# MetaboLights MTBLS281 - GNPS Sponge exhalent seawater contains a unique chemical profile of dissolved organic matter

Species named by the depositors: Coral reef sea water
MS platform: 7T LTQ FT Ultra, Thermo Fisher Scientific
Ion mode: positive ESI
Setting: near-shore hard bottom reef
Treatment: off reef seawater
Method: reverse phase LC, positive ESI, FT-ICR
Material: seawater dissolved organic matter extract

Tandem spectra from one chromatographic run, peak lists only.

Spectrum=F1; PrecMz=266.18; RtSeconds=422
248.100 (100%)
220.126 (18%)
206.062 (10%)
249.100 (10%)
222.091 (8%)
230.131 (7%)
180.053 (5%)
234.032 (4%)
165.955 (4%)
204.013 (4%)
178.000 (3%)
224.138 (3%)
167.168 (3%)

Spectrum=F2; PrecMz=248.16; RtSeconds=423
230.102 (100%)
231.067 (42%)
202.081 (26%)
204.081 (17%)
220.135 (14%)
206.016 (12%)
188.048 (11%)
188.974 (7%)
190.185 (7%)
175.120 (6%)
212.081 (6%)
205.122 (5%)
176.019 (5%)
174.188 (5%)

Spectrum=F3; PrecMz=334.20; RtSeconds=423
316.175 (100%)
317.104 (30%)
290.148 (24%)
288.159 (15%)
306.291 (10%)
325.006 (10%)
298.119 (8%)
289.031 (7%)
272.206 (7%)
274.153 (7%)
260.130 (7%)
244.213 (6%)
248.070 (6%)
246.100 (6%)

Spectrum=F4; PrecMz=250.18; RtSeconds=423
232.074 (100%)
208.094 (17%)
204.119 (12%)
233.044 (11%)
206.135 (8%)
190.146 (5%)
221.996 (5%)
205.089 (4%)
178.191 (4%)

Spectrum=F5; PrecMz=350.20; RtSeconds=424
332.161 (100%)
333.125 (26%)
304.213 (20%)
306.218 (18%)
288.196 (13%)
314.159 (12%)
305.106 (10%)
331.129 (9%)
291.171 (7%)
286.158 (6%)
236.196 (6%)
290.111 (6%)
260.181 (5%)
246.111 (5%)

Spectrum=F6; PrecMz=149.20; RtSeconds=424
120.833 (100%)
131.088 (80%)
125.866 (47%)
79.015 (32%)
107.038 (29%)
107.968 (27%)
103.078 (12%)
81.054 (10%)
131.947 (10%)
115.075 (10%)
113.147 (9%)
134.153 (8%)
119.159 (6%)
122.057 (5%)

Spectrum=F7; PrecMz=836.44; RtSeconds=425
818.140 (100%)
800.187 (53%)
792.196 (38%)
770.736 (27%)
475.213 (22%)
756.420 (21%)
626.790 (21%)
818.706 (20%)
819.302 (20%)
738.294 (19%)
800.933 (16%)
773.661 (14%)
629.304 (13%)
727.579 (12%)

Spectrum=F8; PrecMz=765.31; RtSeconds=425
747.178 (100%)
746.674 (29%)
720.595 (25%)
729.069 (24%)
721.234 (18%)
711.570 (15%)
730.197 (11%)
747.886 (10%)
722.555 (10%)
619.564 (10%)
756.765 (10%)
619.031 (9%)
716.089 (8%)
642.399 (8%)

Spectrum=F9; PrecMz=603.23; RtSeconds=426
585.189 (100%)
586.289 (25%)
567.151 (15%)
559.292 (12%)
593.677 (10%)
584.500 (10%)
568.281 (9%)
594.287 (6%)
557.138 (5%)
407.265 (5%)
541.176 (5%)
549.225 (5%)
558.113 (5%)
523.237 (4%)

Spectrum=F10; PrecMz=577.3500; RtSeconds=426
559.161 (100%)
560.215 (37%)
533.197 (26%)
541.207 (11%)
568.448 (11%)
534.190 (11%)
558.505 (9%)
515.108 (9%)
540.657 (8%)
567.558 (7%)
542.176 (7%)
479.361 (7%)
546.107 (6%)
497.198 (6%)

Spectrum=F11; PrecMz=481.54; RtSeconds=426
463.115 (100%)
464.141 (75%)
437.137 (19%)
445.226 (17%)
419.192 (9%)
435.183 (9%)
420.223 (8%)
446.245 (8%)
436.126 (8%)
438.180 (7%)
422.082 (7%)
465.169 (6%)
472.567 (5%)
428.208 (5%)

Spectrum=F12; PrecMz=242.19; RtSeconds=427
224.169 (100%)
200.161 (18%)
207.116 (12%)
182.139 (5%)
135.042 (4%)
196.166 (3%)
225.099 (3%)

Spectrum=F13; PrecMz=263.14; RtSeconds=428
245.112 (100%)
115.950 (17%)
219.101 (17%)
246.029 (14%)
217.050 (14%)
244.081 (12%)
201.021 (9%)
235.054 (9%)
218.017 (7%)
219.999 (7%)
203.138 (6%)
233.109 (6%)
253.955 (6%)
221.076 (5%)

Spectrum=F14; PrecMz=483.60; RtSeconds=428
465.062 (100%)
466.172 (64%)
447.131 (26%)
439.188 (16%)
448.097 (13%)
437.133 (10%)
438.149 (9%)
451.180 (6%)
422.267 (6%)
440.282 (6%)
453.362 (6%)
421.144 (5%)
473.825 (5%)
424.046 (5%)

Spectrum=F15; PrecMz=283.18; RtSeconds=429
265.036 (100%)
132.989 (87%)
177.066 (78%)
88.899 (58%)
239.074 (25%)
264.131 (23%)
266.056 (20%)
237.090 (20%)
195.080 (17%)
223.093 (9%)
254.972 (8%)
220.965 (8%)
247.109 (8%)
224.889 (6%)

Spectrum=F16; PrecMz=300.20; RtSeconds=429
283.102 (100%)
282.121 (30%)
254.104 (8%)
264.175 (6%)
256.170 (5%)
281.057 (4%)
240.084 (4%)
238.080 (3%)
290.769 (3%)
272.135 (3%)

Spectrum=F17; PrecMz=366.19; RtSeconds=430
348.125 (100%)
349.067 (26%)
322.033 (19%)
347.223 (14%)
330.098 (11%)
320.021 (11%)
304.180 (9%)
306.166 (8%)
338.100 (7%)
321.087 (7%)
131.004 (6%)
280.106 (4%)
336.184 (4%)
294.204 (4%)

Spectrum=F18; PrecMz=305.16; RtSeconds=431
287.116 (100%)
286.158 (36%)
288.104 (29%)
206.068 (26%)
261.120 (26%)
260.133 (17%)
262.088 (14%)
259.083 (12%)
269.064 (11%)
244.102 (10%)
296.286 (10%)
245.135 (9%)
243.038 (8%)
276.191 (7%)

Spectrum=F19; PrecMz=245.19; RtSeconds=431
85.911 (100%)
227.080 (55%)
199.094 (18%)
228.031 (16%)
217.177 (14%)
235.949 (8%)
185.036 (7%)
203.062 (7%)
201.045 (7%)
132.023 (7%)
200.088 (6%)

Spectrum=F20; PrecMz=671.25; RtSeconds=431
653.140 (100%)
652.278 (24%)
654.272 (24%)
627.371 (16%)
609.347 (14%)
635.367 (13%)
662.247 (9%)
519.002 (7%)
625.344 (6%)
608.351 (6%)
624.080 (6%)
551.143 (5%)
630.648 (5%)
661.686 (5%)

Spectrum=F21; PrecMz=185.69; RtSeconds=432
166.970 (100%)
167.993 (92%)
143.996 (18%)
139.984 (17%)
125.957 (14%)
158.094 (11%)
142.079 (9%)
139.125 (9%)
124.955 (7%)
156.947 (7%)
149.031 (6%)
143.077 (6%)
168.957 (6%)
138.036 (6%)

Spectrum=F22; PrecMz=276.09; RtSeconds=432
258.061 (100%)
257.076 (19%)
230.081 (16%)
232.063 (14%)
216.098 (13%)
190.102 (9%)
218.210 (7%)
248.071 (7%)
259.093 (7%)
189.141 (6%)
239.981 (6%)
176.051 (6%)
231.073 (5%)
214.229 (5%)

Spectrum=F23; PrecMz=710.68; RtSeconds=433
692.095 (100%)
693.039 (62%)
674.027 (19%)
666.337 (18%)
701.535 (14%)
665.313 (13%)
667.469 (11%)
674.628 (10%)
649.180 (10%)
688.480 (8%)
675.285 (8%)
391.027 (7%)
694.193 (7%)
663.858 (6%)

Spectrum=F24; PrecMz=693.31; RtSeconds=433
675.069 (100%)
649.218 (22%)
657.098 (19%)
676.668 (17%)
671.296 (15%)
639.010 (13%)
613.098 (11%)
676.081 (10%)
683.875 (10%)
658.108 (9%)
546.436 (7%)
650.350 (7%)
666.841 (7%)
589.200 (6%)

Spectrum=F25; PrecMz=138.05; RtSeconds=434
95.887 (100%)
119.997 (75%)
110.025 (60%)
121.024 (23%)
81.968 (20%)
110.971 (18%)
96.990 (15%)
69.012 (12%)
71.900 (5%)
93.907 (3%)

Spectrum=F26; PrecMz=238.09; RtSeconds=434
220.145 (100%)
196.075 (26%)
192.066 (25%)
223.133 (24%)
210.091 (22%)
221.162 (15%)
178.040 (13%)
195.076 (13%)
219.138 (13%)
194.144 (12%)
180.157 (8%)
193.115 (6%)
191.109 (4%)
177.159 (4%)

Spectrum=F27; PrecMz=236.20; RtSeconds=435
218.043 (100%)
189.985 (24%)
179.953 (21%)
192.010 (16%)
208.125 (14%)
178.040 (14%)
219.117 (13%)
167.948 (11%)
176.129 (9%)
194.079 (6%)
141.999 (6%)
100.023 (6%)
162.043 (5%)
203.997 (5%)

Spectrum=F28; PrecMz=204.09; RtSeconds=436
185.993 (100%)
125.906 (40%)
167.946 (22%)
176.002 (17%)
137.995 (10%)
161.983 (9%)
171.994 (5%)
187.166 (5%)
143.989 (5%)
158.011 (4%)
169.145 (3%)

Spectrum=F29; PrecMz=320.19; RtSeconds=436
302.142 (100%)
176.029 (58%)
276.113 (23%)
201.070 (19%)
274.104 (16%)
303.016 (15%)
284.074 (13%)
260.130 (12%)
292.215 (8%)
258.173 (7%)
256.134 (7%)
246.202 (6%)
230.223 (6%)
262.059 (6%)

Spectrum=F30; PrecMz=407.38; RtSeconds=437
389.148 (100%)
390.147 (51%)
361.137 (21%)
363.164 (14%)
362.153 (13%)
372.232 (12%)
371.123 (10%)
364.155 (8%)
347.144 (7%)
348.055 (7%)
397.979 (7%)
345.229 (6%)
335.155 (6%)
287.965 (5%)
